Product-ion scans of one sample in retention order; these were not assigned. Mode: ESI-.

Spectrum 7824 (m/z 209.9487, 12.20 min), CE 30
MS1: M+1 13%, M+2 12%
61.9870 100
209.9487 67

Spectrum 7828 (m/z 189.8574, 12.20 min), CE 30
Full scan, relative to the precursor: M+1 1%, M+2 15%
143.8642 100
161.8749 49
61.9870 16
189.8576 14

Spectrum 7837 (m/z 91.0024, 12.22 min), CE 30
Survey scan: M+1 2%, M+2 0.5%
67.1988 100
64.0532 90
50.4184 83

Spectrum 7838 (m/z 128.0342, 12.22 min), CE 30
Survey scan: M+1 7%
128.0343 100

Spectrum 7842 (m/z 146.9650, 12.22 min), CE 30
61.9871 100

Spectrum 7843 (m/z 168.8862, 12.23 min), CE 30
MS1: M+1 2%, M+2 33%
122.8931 100
61.9871 9

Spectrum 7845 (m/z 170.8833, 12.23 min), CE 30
124.8901 100
61.9870 10

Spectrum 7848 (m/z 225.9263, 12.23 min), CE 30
61.9870 100
225.9265 56

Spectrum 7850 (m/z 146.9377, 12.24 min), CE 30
61.9870 100

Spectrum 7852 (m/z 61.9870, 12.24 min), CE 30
61.9870 100

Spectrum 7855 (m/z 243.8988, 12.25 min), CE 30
61.9870 100
197.9062 45
243.8994 40
215.9201 9
103.9191 9
151.9164 6

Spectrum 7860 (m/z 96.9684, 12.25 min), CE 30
78.9578 100
96.9682 13

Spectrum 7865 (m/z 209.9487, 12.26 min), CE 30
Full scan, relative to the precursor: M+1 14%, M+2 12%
61.9870 100
209.9488 74

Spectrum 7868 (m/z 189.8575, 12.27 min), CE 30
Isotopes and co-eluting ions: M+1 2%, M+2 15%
143.8643 100
161.8750 51
61.9870 15
189.8576 14

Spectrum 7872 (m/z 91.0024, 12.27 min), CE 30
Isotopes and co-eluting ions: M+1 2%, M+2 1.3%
70.0250 100
60.7884 95
57.9243 86

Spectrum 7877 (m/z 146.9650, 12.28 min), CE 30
61.9870 100

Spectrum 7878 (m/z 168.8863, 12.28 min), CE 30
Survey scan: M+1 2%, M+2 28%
122.8931 100
61.9870 10

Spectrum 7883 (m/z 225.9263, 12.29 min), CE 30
61.9871 100
225.9265 56

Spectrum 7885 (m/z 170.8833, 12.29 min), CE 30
124.8901 100
61.9871 9

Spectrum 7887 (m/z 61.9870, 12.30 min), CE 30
61.9870 100

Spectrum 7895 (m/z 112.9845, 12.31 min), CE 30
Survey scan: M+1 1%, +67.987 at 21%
68.9947 100
85.0283 47
85.0338 40
61.0037 38

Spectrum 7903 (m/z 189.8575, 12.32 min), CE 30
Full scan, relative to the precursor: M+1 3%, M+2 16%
143.8643 100
161.8749 47
61.9871 15
189.8577 15

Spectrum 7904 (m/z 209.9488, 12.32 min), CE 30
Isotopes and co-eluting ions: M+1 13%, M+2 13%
61.9870 100
209.9488 71

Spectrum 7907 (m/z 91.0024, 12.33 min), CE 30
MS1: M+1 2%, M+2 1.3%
50.4102 100
69.1269 79
66.9831 76
51.0628 75
56.5040 67

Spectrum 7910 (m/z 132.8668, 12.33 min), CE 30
132.8668 100
115.0025 38
71.0125 19
89.0234 4
72.9916 3

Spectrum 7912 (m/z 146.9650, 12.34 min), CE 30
61.9871 100

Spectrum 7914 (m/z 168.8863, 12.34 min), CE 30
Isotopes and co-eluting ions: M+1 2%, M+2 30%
122.8931 100
61.9870 10

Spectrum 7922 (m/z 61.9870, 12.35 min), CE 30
61.9870 100

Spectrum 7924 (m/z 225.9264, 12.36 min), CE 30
61.9871 100
225.9265 68

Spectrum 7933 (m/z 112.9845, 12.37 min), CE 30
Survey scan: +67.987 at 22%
68.9947 100
85.0282 71
110.8579 62
84.9196 62

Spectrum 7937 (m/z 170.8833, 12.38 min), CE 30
124.8901 100
61.9870 9

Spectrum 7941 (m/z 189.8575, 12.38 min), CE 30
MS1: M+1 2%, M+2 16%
143.8642 100
161.8750 46
61.9870 16
189.8574 15

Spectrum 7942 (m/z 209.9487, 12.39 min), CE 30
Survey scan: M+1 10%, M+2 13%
61.9870 100
209.9488 79

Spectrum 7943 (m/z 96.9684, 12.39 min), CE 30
78.9578 100
96.9684 13

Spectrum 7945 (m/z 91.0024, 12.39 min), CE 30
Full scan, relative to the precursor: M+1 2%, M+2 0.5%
50.6542 100
59.6657 94

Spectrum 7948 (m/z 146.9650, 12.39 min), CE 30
61.9870 100

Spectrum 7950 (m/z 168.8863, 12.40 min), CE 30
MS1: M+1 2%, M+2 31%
122.8931 100
61.9871 9

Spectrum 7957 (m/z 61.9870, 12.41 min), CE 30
61.9870 100

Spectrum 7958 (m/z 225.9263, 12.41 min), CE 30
61.9871 100
225.9265 63

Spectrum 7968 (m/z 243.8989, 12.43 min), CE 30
61.9871 100
243.8994 44
197.9061 44
215.9205 9
103.9190 7
151.9152 5

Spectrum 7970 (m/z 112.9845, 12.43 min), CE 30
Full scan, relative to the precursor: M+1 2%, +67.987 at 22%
68.9946 100
65.4743 100
94.6434 91
83.1379 90

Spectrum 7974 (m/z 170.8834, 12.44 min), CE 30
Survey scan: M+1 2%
124.8901 100
61.9871 9

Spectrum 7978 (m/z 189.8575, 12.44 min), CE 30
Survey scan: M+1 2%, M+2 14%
143.8642 100
161.8749 46
61.9870 15
189.8576 14

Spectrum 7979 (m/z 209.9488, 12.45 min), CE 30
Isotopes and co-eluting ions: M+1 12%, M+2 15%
61.9871 100
209.9489 82

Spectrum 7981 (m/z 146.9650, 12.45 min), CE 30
61.9870 100

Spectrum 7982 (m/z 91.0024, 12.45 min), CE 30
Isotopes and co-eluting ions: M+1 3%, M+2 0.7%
74.2607 100
55.0324 82
77.3123 77

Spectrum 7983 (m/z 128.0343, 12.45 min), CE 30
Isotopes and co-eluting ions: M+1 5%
128.0342 100
93.3251 2
65.7990 2
86.4583 2
125.8267 2
96.0977 2
69.2121 2

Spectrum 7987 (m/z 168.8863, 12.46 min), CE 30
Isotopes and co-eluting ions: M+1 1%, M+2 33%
122.8931 100
61.9871 9

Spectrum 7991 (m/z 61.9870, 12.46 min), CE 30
61.9870 100

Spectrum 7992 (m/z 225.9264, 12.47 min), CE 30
61.9870 100
225.9265 64

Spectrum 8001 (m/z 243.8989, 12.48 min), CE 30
61.9871 100
197.9062 45
243.8995 41
215.9203 6
103.9192 5
151.9159 4

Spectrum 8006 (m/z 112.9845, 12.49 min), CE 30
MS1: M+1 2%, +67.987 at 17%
68.9946 100
66.6184 54
74.4315 54
71.0163 51
61.2243 47

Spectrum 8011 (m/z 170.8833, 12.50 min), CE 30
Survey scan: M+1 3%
124.8902 100
61.9871 10

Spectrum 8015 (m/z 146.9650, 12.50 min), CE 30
61.9871 100

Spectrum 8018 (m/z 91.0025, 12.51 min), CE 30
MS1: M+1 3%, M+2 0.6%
58.5933 100

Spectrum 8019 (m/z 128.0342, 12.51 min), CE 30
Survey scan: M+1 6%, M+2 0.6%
128.0343 100
82.1290 2
65.2481 2

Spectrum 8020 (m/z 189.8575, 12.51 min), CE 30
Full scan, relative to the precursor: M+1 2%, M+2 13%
143.8642 100
161.8749 48
61.9871 17
189.8576 14

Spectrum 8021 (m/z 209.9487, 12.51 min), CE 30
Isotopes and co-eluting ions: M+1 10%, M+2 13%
61.9871 100
209.9489 74

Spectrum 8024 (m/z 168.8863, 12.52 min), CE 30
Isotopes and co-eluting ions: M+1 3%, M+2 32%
122.8931 100
61.9870 10

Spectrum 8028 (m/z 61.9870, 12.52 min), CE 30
61.9870 100

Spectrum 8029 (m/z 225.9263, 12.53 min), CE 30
61.9870 100
225.9265 59

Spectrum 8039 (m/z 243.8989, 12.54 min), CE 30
61.9871 100
197.9061 43
243.8994 40
215.9206 7
103.9189 6
151.9146 4

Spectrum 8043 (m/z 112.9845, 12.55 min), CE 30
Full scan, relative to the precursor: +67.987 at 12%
68.9944 100
82.3829 72
59.0204 66
66.6092 64
59.3057 64
55.4149 63

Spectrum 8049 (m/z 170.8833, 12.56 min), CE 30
124.8902 100
61.9870 10

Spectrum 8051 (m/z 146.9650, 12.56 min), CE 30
61.9870 100

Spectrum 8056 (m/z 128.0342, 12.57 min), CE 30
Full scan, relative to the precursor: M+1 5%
128.0343 100
80.6171 3
51.9123 2
80.3685 2

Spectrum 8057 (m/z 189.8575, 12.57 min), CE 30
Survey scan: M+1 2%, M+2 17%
143.8642 100
161.8750 52
61.9871 18
189.8575 17

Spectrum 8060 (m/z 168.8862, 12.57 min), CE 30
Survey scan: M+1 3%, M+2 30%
122.8931 100
61.9870 9

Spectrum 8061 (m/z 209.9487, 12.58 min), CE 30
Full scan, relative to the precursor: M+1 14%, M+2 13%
61.9870 100
209.9488 77

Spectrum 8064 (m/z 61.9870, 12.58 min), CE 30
61.9870 100

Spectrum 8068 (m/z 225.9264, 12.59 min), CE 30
61.9871 100
225.9265 68

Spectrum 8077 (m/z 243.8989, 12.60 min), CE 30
61.9871 100
197.9061 41
243.8994 39
215.9193 6
103.9193 4

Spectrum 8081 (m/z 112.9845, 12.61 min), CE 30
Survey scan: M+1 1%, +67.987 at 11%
68.9946 100
53.8472 51
52.9357 51
68.7081 45

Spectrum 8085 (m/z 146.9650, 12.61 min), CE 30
61.9870 100

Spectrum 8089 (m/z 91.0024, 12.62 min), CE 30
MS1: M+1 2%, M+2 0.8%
58.5897 100
75.2789 97
73.3064 92
55.6365 82
70.8842 81
52.5283 78
70.3387 76

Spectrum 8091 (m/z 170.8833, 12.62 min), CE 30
124.8901 100
61.9871 9

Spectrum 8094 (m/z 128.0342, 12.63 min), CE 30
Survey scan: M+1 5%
128.0343 100
97.6752 2
116.1845 2
63.6232 2

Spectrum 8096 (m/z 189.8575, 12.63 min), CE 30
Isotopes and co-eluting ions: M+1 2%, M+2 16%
143.8642 100
161.8749 50
61.9870 16
189.8576 15

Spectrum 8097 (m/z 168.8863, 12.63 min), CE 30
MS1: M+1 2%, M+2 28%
122.8931 100
61.9871 9

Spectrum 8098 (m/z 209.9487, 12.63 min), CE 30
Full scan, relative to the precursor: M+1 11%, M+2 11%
61.9870 100
209.9487 75

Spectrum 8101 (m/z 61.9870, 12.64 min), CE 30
61.9870 100

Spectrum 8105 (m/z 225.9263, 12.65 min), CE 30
61.9870 100
225.9264 65

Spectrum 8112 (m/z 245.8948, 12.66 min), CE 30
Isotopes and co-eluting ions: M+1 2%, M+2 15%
61.9870 100
199.9012 38
245.8947 37
217.9974 4

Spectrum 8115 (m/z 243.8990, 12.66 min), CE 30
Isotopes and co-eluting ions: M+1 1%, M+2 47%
61.9870 100
243.8995 43
197.9061 42
215.9200 6
103.9192 5

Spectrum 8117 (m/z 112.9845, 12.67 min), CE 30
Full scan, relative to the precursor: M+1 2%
68.9945 100
91.5013 89
103.8623 86
94.1812 83

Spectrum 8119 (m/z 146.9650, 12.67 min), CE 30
61.9870 100

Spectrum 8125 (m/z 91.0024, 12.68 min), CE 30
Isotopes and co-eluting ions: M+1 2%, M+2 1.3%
73.6209 100
69.7785 91
83.7175 88
59.4982 85
63.3674 84
61.5501 77
58.1726 76

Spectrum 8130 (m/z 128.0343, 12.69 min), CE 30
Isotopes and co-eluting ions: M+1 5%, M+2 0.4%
128.0343 100
122.8688 3
82.0286 3
75.9063 3

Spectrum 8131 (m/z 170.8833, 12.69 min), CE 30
124.8902 100
61.9871 9

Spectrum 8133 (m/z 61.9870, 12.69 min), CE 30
61.9870 100

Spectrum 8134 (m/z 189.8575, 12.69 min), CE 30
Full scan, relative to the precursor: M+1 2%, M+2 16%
143.8643 100
161.8750 49
61.9871 17
189.8578 15

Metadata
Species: Arabidopsis thaliana
Instrument: Thermo Q Exactive HF hybrid Orbitrap
Preparation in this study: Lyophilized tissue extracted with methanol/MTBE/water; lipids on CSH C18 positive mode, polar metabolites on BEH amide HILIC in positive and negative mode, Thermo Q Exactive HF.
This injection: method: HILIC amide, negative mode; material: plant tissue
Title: Arabidopsis Nit1 knockout metabolomics
